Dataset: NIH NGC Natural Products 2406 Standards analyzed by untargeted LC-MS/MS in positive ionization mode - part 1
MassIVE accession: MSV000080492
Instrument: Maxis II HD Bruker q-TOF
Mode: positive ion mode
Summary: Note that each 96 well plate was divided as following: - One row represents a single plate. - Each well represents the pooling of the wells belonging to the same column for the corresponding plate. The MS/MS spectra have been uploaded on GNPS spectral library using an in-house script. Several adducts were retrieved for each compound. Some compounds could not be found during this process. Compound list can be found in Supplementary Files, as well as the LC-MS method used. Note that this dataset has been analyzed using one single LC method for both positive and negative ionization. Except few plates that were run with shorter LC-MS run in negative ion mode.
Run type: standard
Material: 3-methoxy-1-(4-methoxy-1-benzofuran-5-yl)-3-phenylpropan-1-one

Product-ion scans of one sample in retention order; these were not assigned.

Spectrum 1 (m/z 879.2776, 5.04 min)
strong (>30%): 172.115 471.107
medium (5-30%): 116.053 286.035 472.109 473.106

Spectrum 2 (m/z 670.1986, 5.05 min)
strong (>30%): 466.111
medium (5-30%): 116.052 172.116 205.010 464.110 465.114 467.118 468.108
weak (<5%): 118.051 128.146

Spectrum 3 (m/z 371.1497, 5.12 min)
strong (>30%): 310.085 327.116 341.101 356.123 357.136
medium (5-30%): 283.058 297.062 313.096 323.084 327.093

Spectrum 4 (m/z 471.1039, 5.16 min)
strong (>30%): 116.053 172.113 471.103
medium (5-30%): 128.144
weak (<5%): 103.037 109.029 117.058 147.121 284.023 393.124

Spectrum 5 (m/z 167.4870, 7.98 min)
strong (>30%): 100.002 101.998
medium (5-30%): 108.018 109.007 110.008 111.004 120.976 138.018 152.000 155.955

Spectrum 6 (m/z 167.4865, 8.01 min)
strong (>30%): 99.999 100.990 101.998 108.016
medium (5-30%): 92.992 109.006 110.012 112.006 138.990 139.994

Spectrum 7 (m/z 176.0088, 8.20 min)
strong (>30%): 95.010 104.013
medium (5-30%): 76.999 86.004 86.992 95.999 107.002 116.005 125.009 146.010

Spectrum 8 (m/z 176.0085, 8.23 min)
strong (>30%): 86.005 95.008 104.014 116.005
medium (5-30%): 76.998 77.989 86.993 95.997 125.008 146.005

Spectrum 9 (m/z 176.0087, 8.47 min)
strong (>30%): 95.009 104.015 116.007
medium (5-30%): 76.998 82.876 86.001 88.001 96.000 125.011 146.008
